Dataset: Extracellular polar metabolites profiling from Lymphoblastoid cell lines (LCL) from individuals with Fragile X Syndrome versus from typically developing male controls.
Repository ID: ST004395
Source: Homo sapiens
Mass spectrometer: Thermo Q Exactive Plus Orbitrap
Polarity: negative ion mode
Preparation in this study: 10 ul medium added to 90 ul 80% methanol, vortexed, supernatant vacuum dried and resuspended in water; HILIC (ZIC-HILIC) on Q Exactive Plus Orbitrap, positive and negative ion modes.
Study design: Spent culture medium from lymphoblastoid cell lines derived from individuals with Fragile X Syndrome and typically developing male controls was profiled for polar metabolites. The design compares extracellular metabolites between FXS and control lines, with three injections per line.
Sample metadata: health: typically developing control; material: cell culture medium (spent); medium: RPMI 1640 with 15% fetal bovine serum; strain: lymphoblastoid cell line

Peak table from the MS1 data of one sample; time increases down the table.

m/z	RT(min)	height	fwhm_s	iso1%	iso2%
90.026	4.95	3.2e5	4	-	-
308.074	4.95	1.4e5	12	20	-
99.924	4.95	1.4e5	27	-	-
385.071	4.95	1.0e5	10	18	45
169.097	4.95	9.8e4	115	-	-
204.064	4.95	9.1e4	13	-	-
184.960	4.95	8.2e4	20	-	-
143.915	4.95	7.8e4	29	-	-
170.996	4.95	5.7e4	17	-	-
148.048	4.95	5.1e4	9	-	-
245.078	4.95	2.4e5	13	9	-
249.049	4.97	1.7e5	14	6	-
114.933	4.97	1.7e5	27	-	-
351.133	4.97	1.2e5	11	22	-
172.957	4.97	9.0e4	17	-	-
192.911	4.97	8.1e4	17	-	-
281.992	4.97	6.6e4	13	-	-
101.932	4.97	5.2e4	9	-	-
92.994	4.97	5.0e4	7	-	-
117.927	5.00	4.0e5	26	-	-
138.019	5.00	5.3e4	20	-	-
236.870	5.00	5.1e4	14	-	-
249.948	5.00	7.5e4	16	-	-
240.871	5.02	9.9e4	19	-	-
300.040	5.02	8.6e4	15	-	-
130.050	5.02	8.3e4	26	-	-
213.185	5.02	7.0e4	29	-	-
238.870	5.02	6.5e4	26	-	-
237.871	5.02	6.0e4	23	-	-
132.922	5.02	5.2e4	13	-	-
242.873	5.02	4.6e4	14	-	-
270.976	5.04	1.0e5	9	-	-
162.892	5.04	7.4e4	26	-	-
288.986	5.04	6.4e4	10	-	-
234.872	5.04	5.5e4	20	-	-
256.028	5.04	4.7e4	17	13	-
272.883	5.07	1.4e5	23	-	-
162.959	5.07	7.1e4	7	-	-
442.111	5.07	6.4e4	24	-	-
157.012	5.09	1.2e5	11	-	-
110.999	5.09	6.2e4	7	-	-
146.035	5.12	4.1e5	9	-	-
119.024	5.12	4.0e5	7	-	-
177.077	5.12	3.9e5	9	-	-
149.046	5.12	3.9e5	7	-	-
210.078	5.12	3.8e5	7	-	-
202.073	5.12	3.7e5	7	-	-
133.040	5.12	3.5e5	7	-	-
94.003	5.12	2.4e5	6	-	-
156.056	5.12	2.3e5	7	-	-
146.054	5.12	2.2e5	7	-	-
164.082	5.12	2.0e5	9	-	-
155.035	5.12	1.9e5	7	-	-
200.057	5.12	1.8e5	7	-	-
203.093	5.12	1.8e5	7	-	-
199.073	5.12	1.8e5	4	-	-
132.019	5.12	1.7e5	6	-	-
139.050	5.12	1.6e5	7	-	-
241.084	5.12	1.5e5	4	-	-
166.061	5.12	1.5e5	6	-	-
204.088	5.12	1.4e5	7	-	-
223.073	5.12	1.4e5	5	-	-
252.100	5.12	1.2e5	5	-	-
151.061	5.12	1.2e5	7	-	-
232.084	5.12	9.4e4	6	-	-
220.083	5.12	9.0e4	9	-	-
215.093	5.12	8.8e4	4	-	-
278.116	5.12	8.4e4	4	-	-
240.100	5.12	6.9e4	4	-	-
234.099	5.12	6.8e4	4	-	-
296.126	5.12	6.2e4	4	-	-
231.100	5.12	5.8e4	6	-	-
256.084	5.12	5.5e4	4	-	-
290.116	5.12	5.4e4	4	-	-
257.079	5.12	4.9e4	6	-	-
238.073	5.12	5.5e4	6	-	-
173.046	5.14	3.9e5	6	-	-
190.073	5.14	3.2e5	7	-	-
116.024	5.14	3.2e5	6	-	-
119.060	5.14	3.0e5	6	-	-
158.046	5.14	2.9e5	6	-	-
212.094	5.14	2.7e5	6	-	-
158.071	5.14	2.7e5	6	-	-
161.082	5.14	2.4e5	7	-	-
152.045	5.14	2.3e5	9	-	-
182.046	5.14	2.2e5	6	-	-
90.932	5.14	1.8e5	63	-	-
211.073	5.14	1.2e5	6	-	-
264.100	5.14	1.0e5	6	-	-
185.046	5.14	9.2e4	6	-	-
249.089	5.14	8.7e4	4	-	-
263.105	5.14	6.9e4	4	-	-
254.105	5.14	6.4e4	4	-	-
254.116	5.14	6.2e4	4	-	-
224.057	5.14	5.5e4	4	-	-
189.057	5.16	2.8e5	14	-	-
316.890	5.16	5.3e4	29	-	-
343.094	5.16	4.9e4	3	-	-
158.126	5.19	6.7e4	6	-	-
228.100	5.19	6.6e4	4	-	-
